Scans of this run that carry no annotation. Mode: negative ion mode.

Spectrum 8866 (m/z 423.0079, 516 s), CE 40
227.201,100
227.175,4
225.185,6
218.141,18
218.115,5
196.038,7
140.010,4
78.958,13

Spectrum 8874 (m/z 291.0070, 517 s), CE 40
250.994,40
222.999,35
219.988,93
219.961,83
207.006,33
204.988,50
186.998,100
166.992,28
154.993,31
112.984,47
79.918,32
69.054,30

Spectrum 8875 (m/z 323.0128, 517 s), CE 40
302.986,100
282.977,45
262.993,62
198.997,40
178.991,48
146.960,37
91.001,33
79.058,30
61.045,33
55.977,31

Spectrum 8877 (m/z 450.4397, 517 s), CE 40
254.220,6
253.217,100
196.037,5
140.011,3
78.958,9

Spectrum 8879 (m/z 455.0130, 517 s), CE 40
227.201,100
152.995,12
78.958,5

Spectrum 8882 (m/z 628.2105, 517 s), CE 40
492.235,14
424.247,27
227.201,62
219.211,100
165.041,10

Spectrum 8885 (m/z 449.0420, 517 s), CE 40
449.048,4
253.217,100
220.178,3
196.037,6
152.995,8
140.011,3
78.958,15

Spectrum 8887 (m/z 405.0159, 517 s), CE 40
367.682,46
364.981,100
324.991,55
275.146,52
240.988,95
200.880,55
132.978,62
77.018,46

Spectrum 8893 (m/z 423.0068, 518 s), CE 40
255.232,3
227.201,100
227.175,4
225.186,5
218.851,3
218.816,7
196.037,6
152.995,5
140.011,5
78.958,14

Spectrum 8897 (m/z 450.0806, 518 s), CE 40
253.217,100
196.037,8
140.011,4
78.958,12

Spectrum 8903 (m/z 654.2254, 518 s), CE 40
615.817,4
518.250,26
461.413,4
450.327,3
450.262,60
254.220,4
253.217,100
218.901,25
214.047,4
196.038,17
152.995,4
140.010,4
112.984,19
78.958,19

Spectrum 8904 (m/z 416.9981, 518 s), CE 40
417.003,16
294.828,9
252.986,8
217.669,100
217.643,17
162.546,8
107.593,8
68.797,7
65.203,9

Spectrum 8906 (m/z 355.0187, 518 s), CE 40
334.990,100
225.199,54
211.000,73
190.993,60
101.040,54
81.062,51

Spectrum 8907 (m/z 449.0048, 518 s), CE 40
253.217,100
196.037,8
152.995,5
140.011,4
78.958,14

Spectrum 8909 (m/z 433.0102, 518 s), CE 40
309.921,15
303.446,21
244.091,14
218.410,100
218.384,32
140.191,15
137.185,14
136.430,14
116.227,15
109.716,15
103.571,17
86.219,17
78.691,14
57.844,15

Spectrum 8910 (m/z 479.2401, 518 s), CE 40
479.245,61
251.202,100
163.933,27
152.995,35
90.934,21
82.958,21

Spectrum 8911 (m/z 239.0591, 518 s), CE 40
223.028,100
219.029,74
218.987,11
102.955,98
74.989,9
58.988,8
52.046,8

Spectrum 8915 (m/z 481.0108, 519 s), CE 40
348.976,15
315.224,16
253.216,75
245.241,13
218.835,100
152.995,23
78.958,23

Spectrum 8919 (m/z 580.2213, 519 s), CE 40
534.215,53
407.222,20
373.148,18
298.002,39
253.216,21
196.038,40
164.926,34
152.995,76
78.958,100

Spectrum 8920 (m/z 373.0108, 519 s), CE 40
352.983,17
304.915,16
248.995,11
228.989,20
218.230,100
174.955,12
52.923,9

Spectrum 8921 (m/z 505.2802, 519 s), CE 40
505.279,23
376.907,12
345.143,12
267.233,65
253.217,43
241.734,12
219.274,100
164.926,21
152.995,38
78.958,27

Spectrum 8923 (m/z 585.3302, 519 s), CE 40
585.333,5
518.249,18
450.262,52
253.217,100
253.186,3
224.852,4
217.828,10
217.789,4
196.038,10
152.995,6
78.958,15

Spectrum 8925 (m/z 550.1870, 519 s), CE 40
550.189,72
532.180,10
514.165,17
253.217,27
235.919,8
196.894,36
180.899,9
179.891,20
178.884,14
152.995,65
141.959,11
115.920,14
99.925,15
78.958,100

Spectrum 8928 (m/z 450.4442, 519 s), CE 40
254.220,7
253.217,100
196.037,9
140.011,4
78.958,14

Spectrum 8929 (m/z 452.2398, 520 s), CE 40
255.223,100
254.220,61
253.217,61
227.201,7
198.042,5
197.041,5
196.037,8
140.011,7
112.984,6
80.962,5
78.958,27

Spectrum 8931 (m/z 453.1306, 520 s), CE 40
256.226,58
255.223,88
254.220,100
253.217,49
248.960,34
228.204,6
225.185,7
198.041,9
196.037,8
180.973,14
140.011,6
112.984,92
80.962,8
78.958,33

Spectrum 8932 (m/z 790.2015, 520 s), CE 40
543.759,6
518.248,32
450.264,18
312.129,7
273.976,6
253.217,100
196.038,17
112.984,46
78.958,16
68.937,6

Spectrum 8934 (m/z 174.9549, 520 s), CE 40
174.955,14
160.976,6
146.960,100
118.965,35

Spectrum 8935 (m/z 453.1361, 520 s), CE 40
256.226,66
255.223,71
254.220,100
253.217,40
248.960,27
228.204,6
225.186,8
198.041,10
196.037,8
180.972,15
140.011,7
112.984,79
80.962,10
78.958,32

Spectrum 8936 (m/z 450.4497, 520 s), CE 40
254.220,5
253.217,100
196.037,9
140.011,5
78.958,15

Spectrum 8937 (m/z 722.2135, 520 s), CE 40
518.250,36
463.841,3
450.262,36
387.129,3
378.944,3
321.207,4
258.884,3
253.217,100
196.036,15
140.010,3
112.984,28
78.958,17

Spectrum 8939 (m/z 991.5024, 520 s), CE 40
923.511,9
518.247,8
450.262,67
254.220,3
253.217,100
218.127,12
196.037,10
140.011,5
78.958,18

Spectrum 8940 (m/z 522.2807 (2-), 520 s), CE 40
1011.793,10
522.283,88
490.071,10
254.221,12
253.217,58
248.961,10
246.821,9
227.202,17
218.163,14
218.119,36
218.078,9
152.995,100
112.984,25
78.958,33

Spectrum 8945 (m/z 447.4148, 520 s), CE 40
242.942,42
174.955,100
146.960,52

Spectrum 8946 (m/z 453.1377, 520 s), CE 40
256.226,62
255.223,85
254.220,100
253.217,46
248.960,15
198.042,9
197.040,4
196.037,10
180.972,7
142.015,4
140.011,6
112.984,40
80.962,9
78.958,35

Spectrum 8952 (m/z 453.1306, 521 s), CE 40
256.226,51
255.223,79
254.220,100
253.217,40
248.961,10
225.185,3
198.042,9
197.041,5
196.037,7
180.972,5
140.011,7
112.984,33
80.962,10
78.958,31

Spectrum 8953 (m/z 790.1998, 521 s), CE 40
753.466,9
676.188,9
518.250,44
450.261,31
378.933,9
293.765,8
253.217,100
196.037,19
112.985,54
101.078,8
78.958,13
66.906,8
58.963,7

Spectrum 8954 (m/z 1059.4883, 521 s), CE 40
923.513,7
669.293,3
518.249,14
450.262,53
254.221,4
253.217,100
217.863,16
196.038,12
140.011,5
78.958,15

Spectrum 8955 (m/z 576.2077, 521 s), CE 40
508.220,67
450.258,25
253.217,100
245.146,13
224.850,18
217.924,12
217.887,27
217.850,60
217.809,18
194.226,14
152.994,24
102.956,14
78.958,27

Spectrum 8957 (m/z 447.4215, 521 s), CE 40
366.074,10
353.994,10
288.327,9
242.942,51
228.109,9
218.078,24
218.052,79
174.955,100
146.960,53

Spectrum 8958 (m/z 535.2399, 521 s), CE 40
535.238,35
450.263,45
254.220,5
253.217,100
227.202,5
224.848,6
218.081,8
218.042,16
217.802,5
196.037,15
152.995,9
140.010,11
78.958,41
61.987,59

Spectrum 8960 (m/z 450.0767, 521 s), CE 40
253.217,100
196.037,9
140.011,5
78.958,15

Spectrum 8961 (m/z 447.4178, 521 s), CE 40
378.977,11
281.895,11
253.216,10
242.943,51
174.955,100
146.960,44

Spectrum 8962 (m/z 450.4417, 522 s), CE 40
254.220,7
253.217,100
196.037,9
140.011,5
78.958,13

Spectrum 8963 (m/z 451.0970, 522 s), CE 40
254.221,58
253.217,100
196.037,12
140.011,7
78.958,17

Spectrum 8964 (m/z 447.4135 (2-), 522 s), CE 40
717.211,9
696.748,10
647.202,8
593.752,9
518.159,8
433.298,8
378.336,10
310.928,9
303.461,26
303.426,11
242.942,41
174.955,100
153.223,9
146.960,30

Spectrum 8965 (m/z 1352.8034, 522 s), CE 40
663.362,4
534.914,3
451.266,54
450.263,100
254.220,35
253.217,98
226.740,3
196.038,10
152.994,4
135.100,4

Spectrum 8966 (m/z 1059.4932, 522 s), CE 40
923.519,9
518.250,15
451.269,4
450.262,58
254.220,4
253.217,100
196.037,12
152.995,3
140.011,6
78.958,18

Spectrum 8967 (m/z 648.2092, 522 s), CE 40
633.598,26
534.215,62
421.229,25
373.148,23
342.319,20
325.998,31
196.037,42
179.974,22
164.926,33
152.997,21
111.079,24
78.958,100

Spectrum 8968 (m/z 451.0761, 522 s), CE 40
254.221,39
253.218,100
196.037,11
140.011,5
78.958,19

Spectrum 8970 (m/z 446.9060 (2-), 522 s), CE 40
448.899,9
303.449,12
289.160,9
266.876,10
242.942,49
218.628,80
174.955,100
146.961,27
112.381,8
79.128,8

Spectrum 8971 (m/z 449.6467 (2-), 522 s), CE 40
253.217,100
196.037,8
140.011,4
78.958,9

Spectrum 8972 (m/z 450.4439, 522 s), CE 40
254.220,5
253.217,100
196.037,9
140.011,5
78.958,16

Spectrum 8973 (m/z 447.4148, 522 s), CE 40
253.220,10
242.943,38
206.092,8
201.790,8
174.955,100
164.996,7
146.960,34
115.922,7
97.088,7
78.958,9
74.090,7

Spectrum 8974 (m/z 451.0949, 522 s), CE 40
254.221,83
253.217,100
196.037,13
140.011,8
78.958,22

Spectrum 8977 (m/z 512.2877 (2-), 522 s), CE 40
512.291,43
501.077,8
489.406,10
267.233,100
253.218,13
218.638,14
218.619,29
218.598,22
218.218,13
218.187,51
218.154,18
218.124,10
152.994,52
78.958,25

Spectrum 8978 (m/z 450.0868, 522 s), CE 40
254.220,5
253.217,100
196.037,8
140.011,5
78.958,14

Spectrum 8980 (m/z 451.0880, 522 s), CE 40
254.221,46
253.217,100
196.037,12
140.011,6
78.958,14

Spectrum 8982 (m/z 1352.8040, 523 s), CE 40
451.265,3
450.262,100
254.220,4
253.217,90
218.212,16
196.037,8
140.011,3

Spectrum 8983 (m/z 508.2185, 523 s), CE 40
508.219,17
450.262,39
407.219,43
253.217,85
219.143,5
219.115,9
196.038,8
171.006,4
152.995,100
140.010,3
96.968,5
78.958,66

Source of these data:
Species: Edwardsiella tarda
Acquired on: Agilent 6470A
Time: 5 h
Treatment: exogenous L-arginine
Material: Bacterial cells
Strain: ATCC 15947
Medium: M9 minimal medium
Sample: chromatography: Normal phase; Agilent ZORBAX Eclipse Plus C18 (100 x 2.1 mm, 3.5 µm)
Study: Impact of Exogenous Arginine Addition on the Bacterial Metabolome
